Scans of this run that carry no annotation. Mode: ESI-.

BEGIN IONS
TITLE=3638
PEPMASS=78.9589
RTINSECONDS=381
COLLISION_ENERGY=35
78.9587 100
62.9638 6
END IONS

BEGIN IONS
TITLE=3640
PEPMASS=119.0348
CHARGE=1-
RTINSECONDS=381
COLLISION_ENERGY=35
59.0135 100
END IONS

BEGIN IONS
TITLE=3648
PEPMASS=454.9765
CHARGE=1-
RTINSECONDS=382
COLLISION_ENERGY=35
259.0221 100
199.0004 6
168.9900 4
138.9797 6
96.9692 68
78.9587 14
END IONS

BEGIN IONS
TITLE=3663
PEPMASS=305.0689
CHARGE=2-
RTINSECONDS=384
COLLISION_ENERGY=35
401.7260 10
272.0887 37
254.0786 13
210.0880 35
179.0456 26
171.0065 10
153.0660 11
143.0457 100
136.3982 9
133.0137 46
128.0348 77
124.5257 10
115.0033 10
99.0560 22
96.9687 12
86.0241 10
78.9585 17
74.0242 25
END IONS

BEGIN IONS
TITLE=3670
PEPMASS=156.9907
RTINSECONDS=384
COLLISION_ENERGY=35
78.9587 5
59.0135 100
END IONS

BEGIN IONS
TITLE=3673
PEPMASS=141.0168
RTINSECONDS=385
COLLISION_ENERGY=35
59.0135 100
END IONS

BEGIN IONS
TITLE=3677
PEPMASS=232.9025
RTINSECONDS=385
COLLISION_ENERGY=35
96.9692 100
78.9587 82
END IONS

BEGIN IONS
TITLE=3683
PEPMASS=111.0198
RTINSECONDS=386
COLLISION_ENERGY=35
111.0194 100
89.9751 25
78.9586 29
51.9772 24
END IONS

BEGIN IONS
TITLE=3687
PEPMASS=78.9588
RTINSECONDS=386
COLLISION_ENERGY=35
78.9587 100
62.9638 5
56.3834 1
54.7267 1
END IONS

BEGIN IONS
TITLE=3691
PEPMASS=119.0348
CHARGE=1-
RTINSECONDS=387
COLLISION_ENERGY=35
59.0135 100
END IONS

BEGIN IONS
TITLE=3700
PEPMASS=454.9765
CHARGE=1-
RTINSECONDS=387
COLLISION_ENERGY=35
259.0221 100
239.2918 9
199.0009 12
168.9897 9
138.9795 8
96.9693 69
78.9585 21
END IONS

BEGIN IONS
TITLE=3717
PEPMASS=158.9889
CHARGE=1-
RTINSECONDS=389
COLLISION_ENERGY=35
61.0177 6
60.0168 4
59.0135 100
END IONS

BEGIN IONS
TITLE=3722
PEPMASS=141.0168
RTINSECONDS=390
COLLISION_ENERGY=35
59.0135 100
END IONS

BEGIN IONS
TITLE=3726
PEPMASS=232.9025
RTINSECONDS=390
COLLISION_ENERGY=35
96.9693 100
78.9587 78
59.0135 10
END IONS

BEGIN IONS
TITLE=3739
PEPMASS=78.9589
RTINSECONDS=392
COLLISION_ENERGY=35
78.9587 100
67.3945 3
65.0241 3
62.9636 5
53.0757 3
END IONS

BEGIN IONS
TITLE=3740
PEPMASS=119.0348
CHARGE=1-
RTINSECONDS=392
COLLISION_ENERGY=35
59.0135 100
END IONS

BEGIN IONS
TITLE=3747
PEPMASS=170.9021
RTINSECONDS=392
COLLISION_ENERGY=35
96.9692 31
78.9587 100
END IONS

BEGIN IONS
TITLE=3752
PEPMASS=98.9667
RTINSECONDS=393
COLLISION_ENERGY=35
83.0751 18
80.9629 90
78.9585 30
61.0842 18
60.9928 100
59.0134 27
END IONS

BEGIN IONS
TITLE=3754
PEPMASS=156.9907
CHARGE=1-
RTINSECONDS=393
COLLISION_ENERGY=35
59.0135 100
END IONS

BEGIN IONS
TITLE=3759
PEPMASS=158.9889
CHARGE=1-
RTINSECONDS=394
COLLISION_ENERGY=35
61.0176 5
59.0135 100
END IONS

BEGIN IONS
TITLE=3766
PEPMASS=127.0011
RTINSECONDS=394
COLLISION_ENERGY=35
105.9126 8
92.9747 9
59.0135 100
57.9436 8
END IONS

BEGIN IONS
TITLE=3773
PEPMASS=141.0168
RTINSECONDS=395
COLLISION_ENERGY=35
59.0135 100
END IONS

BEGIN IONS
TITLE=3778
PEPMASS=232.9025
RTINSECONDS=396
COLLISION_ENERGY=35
96.9693 100
78.9587 71
59.0134 12
END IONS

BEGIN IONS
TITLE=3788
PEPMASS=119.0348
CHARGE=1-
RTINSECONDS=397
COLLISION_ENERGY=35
59.0135 100
END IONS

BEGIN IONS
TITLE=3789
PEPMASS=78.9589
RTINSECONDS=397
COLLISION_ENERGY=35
78.9587 100
65.5295 5
64.9139 4
63.2819 5
END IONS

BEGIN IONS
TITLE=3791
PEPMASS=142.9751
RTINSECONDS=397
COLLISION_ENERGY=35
80.9164 6
78.9585 6
59.0135 100
END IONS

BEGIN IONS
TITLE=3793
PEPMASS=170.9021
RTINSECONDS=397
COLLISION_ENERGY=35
96.9692 29
78.9587 100
END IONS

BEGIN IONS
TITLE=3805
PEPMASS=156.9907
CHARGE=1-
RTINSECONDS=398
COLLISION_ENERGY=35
59.0135 100
END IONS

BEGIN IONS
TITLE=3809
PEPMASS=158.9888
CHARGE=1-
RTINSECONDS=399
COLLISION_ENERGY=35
61.0178 6
60.0168 4
59.0135 100
END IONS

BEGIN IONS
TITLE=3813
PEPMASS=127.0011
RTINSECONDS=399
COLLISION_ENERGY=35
100.2936 7
94.7549 7
82.8373 7
77.0529 7
65.0232 7
60.6143 7
59.0135 100
53.2569 6
END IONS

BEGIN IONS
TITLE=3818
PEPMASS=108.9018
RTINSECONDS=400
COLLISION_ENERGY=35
104.9810 99
100.2085 90
81.8286 100
76.4464 97
72.0674 93
69.1581 84
58.0535 97
END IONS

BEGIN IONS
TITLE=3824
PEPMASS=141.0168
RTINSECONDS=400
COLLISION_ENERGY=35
59.0135 100
END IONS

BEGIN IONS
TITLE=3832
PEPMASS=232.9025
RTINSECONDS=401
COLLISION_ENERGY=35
191.8668 6
161.0602 6
111.0537 6
96.9693 100
78.9587 73
59.9635 5
59.0134 22
END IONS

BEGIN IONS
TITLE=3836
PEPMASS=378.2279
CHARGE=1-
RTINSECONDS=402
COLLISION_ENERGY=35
352.0833 65
345.2242 71
246.1630 60
110.9032 65
59.0134 100
END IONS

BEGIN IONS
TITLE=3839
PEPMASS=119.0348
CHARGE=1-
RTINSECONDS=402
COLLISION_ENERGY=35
59.0135 100
END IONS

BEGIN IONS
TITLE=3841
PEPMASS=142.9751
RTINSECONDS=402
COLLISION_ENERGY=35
59.0135 100
END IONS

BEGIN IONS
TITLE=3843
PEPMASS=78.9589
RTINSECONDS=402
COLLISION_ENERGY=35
78.9587 100
74.3144 7
55.4654 6
54.3163 6
END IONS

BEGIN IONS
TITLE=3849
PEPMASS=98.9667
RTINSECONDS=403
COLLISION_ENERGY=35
80.9629 31
76.9671 15
60.9928 100
59.0135 41
END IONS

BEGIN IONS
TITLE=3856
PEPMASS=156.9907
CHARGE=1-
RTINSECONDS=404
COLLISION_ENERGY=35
59.0135 100
END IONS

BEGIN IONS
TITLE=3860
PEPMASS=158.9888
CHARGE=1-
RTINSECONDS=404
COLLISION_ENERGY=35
61.0178 6
59.0135 100
END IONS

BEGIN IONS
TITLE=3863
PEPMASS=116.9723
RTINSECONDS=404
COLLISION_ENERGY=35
103.9479 12
99.9254 26
73.0292 100
59.0134 45
END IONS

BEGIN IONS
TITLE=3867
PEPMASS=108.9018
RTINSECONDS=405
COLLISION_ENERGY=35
105.6954 77
97.4568 81
96.5706 78
91.2370 83
62.1435 100
53.1913 95
END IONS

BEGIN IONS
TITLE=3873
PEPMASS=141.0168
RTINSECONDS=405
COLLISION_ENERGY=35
59.0135 100
END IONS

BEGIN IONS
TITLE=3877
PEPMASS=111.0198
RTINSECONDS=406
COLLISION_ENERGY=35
111.0194 100
88.5915 36
72.7752 30
69.0566 30
68.3394 33
66.7334 28
56.4090 30
END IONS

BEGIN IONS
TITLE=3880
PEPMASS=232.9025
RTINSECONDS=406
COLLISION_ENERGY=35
217.1766 10
168.0018 10
154.9467 12
137.1501 9
96.9693 100
94.9246 10
78.9587 51
59.0134 43
56.0270 8
END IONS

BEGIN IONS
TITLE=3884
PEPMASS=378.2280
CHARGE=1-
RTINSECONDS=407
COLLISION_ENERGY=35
291.2683 63
279.0667 69
218.0841 67
210.2381 58
96.9690 100
80.8725 62
59.0134 97
50.0644 54
END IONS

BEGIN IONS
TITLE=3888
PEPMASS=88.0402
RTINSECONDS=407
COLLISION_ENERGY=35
88.0400 100
79.0665 44
78.0700 42
70.6015 50
51.4309 47
END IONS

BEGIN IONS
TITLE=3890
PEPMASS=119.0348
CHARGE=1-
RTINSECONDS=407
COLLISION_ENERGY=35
59.0135 100
END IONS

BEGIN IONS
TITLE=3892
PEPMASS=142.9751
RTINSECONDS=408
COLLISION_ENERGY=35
59.0135 100
END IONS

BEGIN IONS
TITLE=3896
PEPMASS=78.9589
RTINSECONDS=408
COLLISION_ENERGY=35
78.9587 100
74.1518 11
72.5148 10
57.9909 10
57.9287 9
52.6138 11
END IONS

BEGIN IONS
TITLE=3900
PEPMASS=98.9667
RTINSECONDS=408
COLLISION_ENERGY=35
85.7191 23
80.9629 31
80.4335 22
75.7772 19
70.2491 20
66.8358 23
63.3114 20
60.9928 100
59.0134 62
END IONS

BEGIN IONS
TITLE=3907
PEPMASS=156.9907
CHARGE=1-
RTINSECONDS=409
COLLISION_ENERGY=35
59.0135 100
END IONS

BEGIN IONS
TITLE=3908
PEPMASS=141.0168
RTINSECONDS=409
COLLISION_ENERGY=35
59.0135 100
END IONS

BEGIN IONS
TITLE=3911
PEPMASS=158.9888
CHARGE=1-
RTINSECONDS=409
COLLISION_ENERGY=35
61.0178 5
59.0135 100
END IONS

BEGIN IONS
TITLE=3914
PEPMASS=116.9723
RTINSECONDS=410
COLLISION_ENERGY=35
99.9253 25
73.0291 100
61.0839 11
59.0134 42
END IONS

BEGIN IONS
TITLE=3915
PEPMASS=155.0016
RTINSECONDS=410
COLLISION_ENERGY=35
59.0135 100
END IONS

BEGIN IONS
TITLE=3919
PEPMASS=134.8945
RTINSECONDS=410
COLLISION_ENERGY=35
134.8942 100
107.0359 45
99.9253 58
92.0248 40
78.9586 28
59.0135 49
END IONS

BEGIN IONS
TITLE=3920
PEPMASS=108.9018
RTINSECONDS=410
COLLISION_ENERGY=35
106.0010 87
75.1297 86
66.3116 84
60.6440 100
60.5731 85
60.5209 84
55.3149 86
END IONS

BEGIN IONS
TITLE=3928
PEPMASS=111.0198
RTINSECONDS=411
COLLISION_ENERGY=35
111.0194 100
88.1059 40
77.0458 34
59.3900 36
53.2476 37
END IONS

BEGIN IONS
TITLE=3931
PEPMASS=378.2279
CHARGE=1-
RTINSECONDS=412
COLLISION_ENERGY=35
206.9026 41
163.7263 35
158.7593 37
148.6869 37
126.4480 33
125.2735 43
120.8292 34
96.9690 57
95.6081 33
85.7714 34
84.2417 34
71.8434 40
59.6995 36
59.0134 100
53.1942 33
END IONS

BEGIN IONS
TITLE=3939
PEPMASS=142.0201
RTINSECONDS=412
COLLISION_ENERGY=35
60.0169 18
59.0135 100
END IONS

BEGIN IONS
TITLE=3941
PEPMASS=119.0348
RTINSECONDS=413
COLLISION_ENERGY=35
59.0135 100
END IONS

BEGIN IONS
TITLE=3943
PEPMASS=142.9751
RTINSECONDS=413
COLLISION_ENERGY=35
59.0135 100
END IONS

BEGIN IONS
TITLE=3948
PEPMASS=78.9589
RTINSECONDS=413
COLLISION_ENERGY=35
78.9588 100
72.3238 13
60.2585 14
53.4194 12
END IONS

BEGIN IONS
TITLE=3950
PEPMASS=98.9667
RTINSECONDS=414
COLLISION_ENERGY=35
80.9628 21
77.8814 19
72.9251 17
67.9028 18
60.9928 100
59.0134 35
54.0042 17
52.0323 18
END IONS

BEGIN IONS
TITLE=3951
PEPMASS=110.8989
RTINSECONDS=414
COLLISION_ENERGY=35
63.6909 100
55.9837 94
52.8653 99
END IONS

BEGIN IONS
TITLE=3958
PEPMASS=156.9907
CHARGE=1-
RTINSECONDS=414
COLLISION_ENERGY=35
59.0135 100
END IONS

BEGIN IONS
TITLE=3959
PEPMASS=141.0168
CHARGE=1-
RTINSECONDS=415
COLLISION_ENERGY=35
59.0135 100
END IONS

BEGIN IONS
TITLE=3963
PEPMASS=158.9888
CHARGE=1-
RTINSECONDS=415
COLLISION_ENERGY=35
61.0178 5
59.0135 100
END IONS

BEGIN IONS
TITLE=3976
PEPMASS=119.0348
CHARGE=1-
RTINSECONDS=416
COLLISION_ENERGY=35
59.0135 100
END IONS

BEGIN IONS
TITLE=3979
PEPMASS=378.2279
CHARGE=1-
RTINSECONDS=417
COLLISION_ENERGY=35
374.8261 39
236.9179 65
223.8989 38
177.7876 46
159.9771 41
155.0597 38
59.0133 100
END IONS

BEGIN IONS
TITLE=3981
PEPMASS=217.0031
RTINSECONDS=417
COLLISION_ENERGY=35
174.9921 19
120.0882 9
97.1687 7
89.6326 7
75.3368 8
70.4264 6
59.0135 100
END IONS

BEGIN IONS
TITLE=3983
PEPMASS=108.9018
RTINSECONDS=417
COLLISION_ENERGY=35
95.8646 70
94.0432 74
88.0176 86
85.8771 81
79.0098 84
78.0608 97
75.8977 59
73.0306 100
73.0024 88
69.0582 69
63.9406 73
62.0135 72
61.9286 68
59.9146 77
59.9074 83
58.9728 80
55.9071 78
END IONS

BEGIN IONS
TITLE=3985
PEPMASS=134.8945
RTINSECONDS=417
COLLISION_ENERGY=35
134.8938 98
99.9252 37
92.0249 75
65.0140 41
59.0134 100
END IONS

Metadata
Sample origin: Vibrio cholerae
Mass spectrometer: Thermo Fusion Orbitrap
Sample: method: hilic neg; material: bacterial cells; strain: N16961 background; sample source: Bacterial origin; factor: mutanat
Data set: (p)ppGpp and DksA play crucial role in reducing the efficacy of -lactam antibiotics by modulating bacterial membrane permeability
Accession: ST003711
